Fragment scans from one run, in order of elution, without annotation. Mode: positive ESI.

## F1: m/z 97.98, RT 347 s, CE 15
MZ | Int.
--- | ---
63.23 | 999

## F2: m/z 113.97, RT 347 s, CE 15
MZ | Int.
--- | ---
56.73 | 389
60.56 | 284
61.53 | 389
61.94 | 284
62.12 | 442
68.55 | 347
71.03 | 999
72.89 | 368
79.21 | 589
81.80 | 221
85.38 | 599
85.57 | 282
86.95 | 208
91.38 | 641
92.07 | 936
93.28 | 431
95.03 | 358
98.19 | 452
98.42 | 294
101.58 | 292
105.54 | 725
110.39 | 683

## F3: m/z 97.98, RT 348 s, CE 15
MZ | Int.
--- | ---
81.52 | 999

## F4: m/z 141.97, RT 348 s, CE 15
MZ | Int.
--- | ---
100.96 | 999
116.06 | 949

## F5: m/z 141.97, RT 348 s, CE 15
MZ | Int.
--- | ---
97.98 | 999
100.97 | 363
138.52 | 254

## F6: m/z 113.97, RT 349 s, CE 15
MZ | Int.
--- | ---
57.12 | 999
58.07 | 276
59.20 | 528
67.52 | 470
72.65 | 631
74.55 | 620
75.29 | 976
77.81 | 299
78.53 | 907
79.82 | 207
80.00 | 276
81.51 | 435
81.91 | 528
85.10 | 207
88.39 | 838
91.15 | 299
93.11 | 276
98.83 | 436
99.00 | 471
102.58 | 436
107.84 | 379
108.91 | 299

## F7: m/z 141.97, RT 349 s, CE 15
MZ | Int.
--- | ---
74.49 | 624
104.02 | 833
111.57 | 874
128.06 | 999

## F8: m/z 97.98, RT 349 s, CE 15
MZ | Int.
--- | ---
52.90 | 999
55.45 | 418

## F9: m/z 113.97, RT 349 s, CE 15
MZ | Int.
--- | ---
113.08 | 999

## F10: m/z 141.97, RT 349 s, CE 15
MZ | Int.
--- | ---
75.61 | 801
86.98 | 999
102.02 | 666

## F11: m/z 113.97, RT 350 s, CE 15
MZ | Int.
--- | ---
51.07 | 336
51.98 | 139
56.85 | 297
57.39 | 718
58.58 | 359
63.53 | 484
64.04 | 203
66.92 | 476
69.63 | 476
70.15 | 406
79.01 | 133
79.73 | 781
80.26 | 468
80.71 | 461
83.45 | 843
89.75 | 304
90.27 | 328
94.47 | 453
95.92 | 367
102.77 | 468
103.14 | 507
109.42 | 999

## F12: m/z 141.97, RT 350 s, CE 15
MZ | Int.
--- | ---
50.32 | 238
62.91 | 999
87.17 | 254
137.92 | 254

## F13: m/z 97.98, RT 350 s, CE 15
MZ | Int.
--- | ---
69.98 | 999

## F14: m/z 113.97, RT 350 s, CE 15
MZ | Int.
--- | ---
91.44 | 999

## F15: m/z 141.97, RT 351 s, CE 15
MZ | Int.
--- | ---
100.98 | 999

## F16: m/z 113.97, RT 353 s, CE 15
MZ | Int.
--- | ---
54.90 | 289
57.29 | 566
61.67 | 283
64.31 | 483
64.83 | 558
66.96 | 266
73.84 | 575
81.80 | 333
84.99 | 240
86.61 | 408
87.96 | 282
88.61 | 282
89.25 | 350
91.58 | 358
92.00 | 341
95.55 | 441
95.97 | 999
96.93 | 500
103.01 | 633
104.54 | 300
105.73 | 475
110.89 | 416

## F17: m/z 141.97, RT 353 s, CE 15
MZ | Int.
--- | ---
80.35 | 536
83.93 | 745
124.06 | 999
135.13 | 460

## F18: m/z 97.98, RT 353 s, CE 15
MZ | Int.
--- | ---
82.51 | 999
93.83 | 405

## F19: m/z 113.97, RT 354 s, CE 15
MZ | Int.
--- | ---
50.41 | 287
51.08 | 126
52.31 | 327
52.54 | 408
53.23 | 172
54.13 | 121
54.17 | 310
55.90 | 235
57.09 | 281
59.58 | 224
60.66 | 310
62.89 | 413
65.63 | 161
71.37 | 178
71.62 | 184
73.68 | 999
84.72 | 235
93.02 | 167
95.09 | 396
95.28 | 172
100.84 | 121
102.04 | 276

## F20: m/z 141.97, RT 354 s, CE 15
MZ | Int.
--- | ---
60.97 | 258
61.02 | 289
99.91 | 603
103.06 | 758
119.22 | 879
129.07 | 999

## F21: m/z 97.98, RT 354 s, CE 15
MZ | Int.
--- | ---
73.59 | 999

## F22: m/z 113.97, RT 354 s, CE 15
MZ | Int.
--- | ---
114.10 | 999

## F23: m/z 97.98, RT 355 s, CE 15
MZ | Int.
--- | ---
57.82 | 405
90.12 | 999

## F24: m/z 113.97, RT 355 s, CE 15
MZ | Int.
--- | ---
51.54 | 893
52.62 | 74
53.61 | 80
54.12 | 229
57.27 | 207
62.40 | 999
62.46 | 186
66.12 | 500
69.94 | 80
72.94 | 282
75.24 | 79
78.98 | 101
80.90 | 181
81.92 | 74
84.72 | 207
87.86 | 515
95.93 | 324
97.04 | 229
97.20 | 101
105.75 | 367
109.01 | 319
109.81 | 148

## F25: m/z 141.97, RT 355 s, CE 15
MZ | Int.
--- | ---
80.08 | 300
104.02 | 999
113.30 | 398
130.32 | 483

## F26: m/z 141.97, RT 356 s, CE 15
MZ | Int.
--- | ---
77.35 | 999
128.07 | 697

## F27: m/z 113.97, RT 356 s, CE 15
MZ | Int.
--- | ---
53.43 | 576
53.74 | 941
54.09 | 999
55.31 | 557
57.80 | 440
65.53 | 692
73.29 | 403
81.92 | 669
87.44 | 538
87.90 | 845
93.86 | 788
95.44 | 384
97.01 | 288
102.13 | 402

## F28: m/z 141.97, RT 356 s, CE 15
MZ | Int.
--- | ---
62.15 | 633
95.74 | 924
99.17 | 899
105.02 | 500
112.96 | 999

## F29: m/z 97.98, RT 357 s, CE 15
MZ | Int.
--- | ---
51.99 | 999

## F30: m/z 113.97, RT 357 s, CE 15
MZ | Int.
--- | ---
113.97 | 999

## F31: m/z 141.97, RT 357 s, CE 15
MZ | Int.
--- | ---
88.00 | 999

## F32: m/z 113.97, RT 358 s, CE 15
MZ | Int.
--- | ---
52.17 | 450
53.23 | 457
53.91 | 401
54.20 | 274
54.84 | 373
60.47 | 218
76.05 | 218
76.63 | 570
79.84 | 999
82.17 | 225
91.13 | 612
94.19 | 211
95.99 | 324
98.39 | 274
99.73 | 331
100.91 | 485
104.17 | 767
107.11 | 549
108.72 | 289
110.83 | 436
111.80 | 408
114.10 | 408

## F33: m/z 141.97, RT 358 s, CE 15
MZ | Int.
--- | ---
102.02 | 333
104.02 | 220
104.46 | 265
131.76 | 999
135.00 | 497
138.40 | 529

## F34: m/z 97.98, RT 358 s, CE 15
MZ | Int.
--- | ---
73.04 | 999

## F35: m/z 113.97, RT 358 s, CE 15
MZ | Int.
--- | ---
97.73 | 999
100.20 | 457

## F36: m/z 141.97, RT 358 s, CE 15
MZ | Int.
--- | ---
60.58 | 973
62.98 | 999
84.97 | 973

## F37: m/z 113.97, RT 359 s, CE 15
MZ | Int.
--- | ---
51.11 | 484
56.31 | 641
56.43 | 718
57.77 | 539
64.00 | 833
64.37 | 584
65.37 | 687
65.46 | 552
73.00 | 999
74.33 | 608
74.94 | 743
77.03 | 709
82.72 | 461
86.01 | 439
89.12 | 967
89.66 | 392
91.91 | 788
95.13 | 732
98.79 | 484
100.46 | 653
103.28 | 552
105.33 | 484

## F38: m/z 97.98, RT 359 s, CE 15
MZ | Int.
--- | ---
80.69 | 999

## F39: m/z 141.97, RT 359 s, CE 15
MZ | Int.
--- | ---
84.97 | 730
91.06 | 700
99.98 | 506
128.08 | 999

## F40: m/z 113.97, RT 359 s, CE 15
MZ | Int.
--- | ---
53.58 | 446
55.70 | 197
63.78 | 434
77.01 | 999

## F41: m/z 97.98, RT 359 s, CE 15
MZ | Int.
--- | ---
57.82 | 999

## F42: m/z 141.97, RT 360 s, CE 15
MZ | Int.
--- | ---
100.96 | 935
103.06 | 573
127.07 | 999

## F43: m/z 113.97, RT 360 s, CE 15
MZ | Int.
--- | ---
50.12 | 320
50.59 | 230
54.55 | 999
55.42 | 557
57.31 | 429
60.53 | 295
62.47 | 288
64.62 | 378
68.79 | 256
69.07 | 211
74.75 | 263
78.04 | 218
78.36 | 615
79.75 | 288
81.98 | 314
92.46 | 250
96.55 | 493
101.85 | 365
106.76 | 371
107.22 | 243
111.96 | 211
112.04 | 960

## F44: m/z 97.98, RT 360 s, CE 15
MZ | Int.
--- | ---
96.02 | 999

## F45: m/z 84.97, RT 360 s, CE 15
MZ | Int.
--- | ---
58.82 | 999

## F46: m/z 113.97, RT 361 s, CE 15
MZ | Int.
--- | ---
114.10 | 999

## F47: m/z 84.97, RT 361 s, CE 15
MZ | Int.
--- | ---
82.09 | 999

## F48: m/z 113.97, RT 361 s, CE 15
MZ | Int.
--- | ---
52.02 | 413
52.40 | 437
52.42 | 677
53.03 | 140
53.87 | 264
54.77 | 281
55.38 | 553
56.84 | 999
57.79 | 933
58.10 | 941
61.69 | 297
65.71 | 470
69.03 | 243
75.04 | 363
78.10 | 157
89.72 | 330
92.93 | 339
99.82 | 487
103.35 | 363
105.36 | 339
105.37 | 421
109.78 | 272

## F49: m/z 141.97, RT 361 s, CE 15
MZ | Int.
--- | ---
58.62 | 919
60.99 | 599
63.70 | 779
98.97 | 300
101.07 | 939
103.96 | 719
112.00 | 440
122.01 | 999

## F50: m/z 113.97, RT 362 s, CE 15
MZ | Int.
--- | ---
87.07 | 899
92.12 | 999
103.55 | 749

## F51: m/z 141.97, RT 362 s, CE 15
MZ | Int.
--- | ---
55.06 | 324
85.43 | 195
86.07 | 208
102.02 | 714
104.02 | 999
133.85 | 376

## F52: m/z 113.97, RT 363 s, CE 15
MZ | Int.
--- | ---
51.35 | 339
51.69 | 433
58.30 | 237
58.86 | 205
59.96 | 176
60.56 | 389
61.76 | 239
66.80 | 278
67.06 | 89
72.94 | 183
75.23 | 588
85.71 | 738
89.80 | 261
91.09 | 444
91.28 | 999
91.71 | 460
92.99 | 394
94.46 | 244
98.49 | 216
101.74 | 372
102.60 | 289

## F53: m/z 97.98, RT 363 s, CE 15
MZ | Int.
--- | ---
71.24 | 999
84.06 | 799

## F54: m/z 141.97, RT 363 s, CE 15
MZ | Int.
--- | ---
85.74 | 999
101.05 | 245
103.67 | 202

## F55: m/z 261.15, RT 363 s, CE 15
MZ | Int.
--- | ---
93.98 | 69
96.94 | 144
132.91 | 62
133.11 | 170
134.11 | 236
176.01 | 92
176.06 | 85
178.98 | 272
179.03 | 69
196.97 | 65
219.07 | 183
222.89 | 65
261.15 | 999

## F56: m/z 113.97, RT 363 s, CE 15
MZ | Int.
--- | ---
77.01 | 999

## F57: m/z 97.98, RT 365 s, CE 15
MZ | Int.
--- | ---
52.76 | 999

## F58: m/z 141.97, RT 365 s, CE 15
MZ | Int.
--- | ---
62.99 | 452
110.50 | 999
117.35 | 714
134.54 | 500

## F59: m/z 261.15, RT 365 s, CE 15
MZ | Int.
--- | ---
57.41 | 113
99.94 | 326
145.08 | 582
157.09 | 116
159.06 | 139
164.89 | 411
192.11 | 109
201.57 | 217
216.08 | 473
243.10 | 147
243.11 | 287
243.56 | 248
255.61 | 279
261.15 | 603
261.15 | 999
261.21 | 264

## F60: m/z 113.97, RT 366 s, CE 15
MZ | Int.
--- | ---
52.59 | 641
56.96 | 390
57.33 | 364
58.60 | 251
60.71 | 163
64.69 | 163
68.66 | 289
69.59 | 427
70.02 | 478
72.54 | 918
72.93 | 176
75.23 | 289
87.19 | 521
96.66 | 301
98.54 | 188
99.64 | 999
100.02 | 377
101.07 | 251
103.45 | 521
108.19 | 176
109.93 | 572
114.10 | 258

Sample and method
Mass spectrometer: Waters SYNAPT G2-S
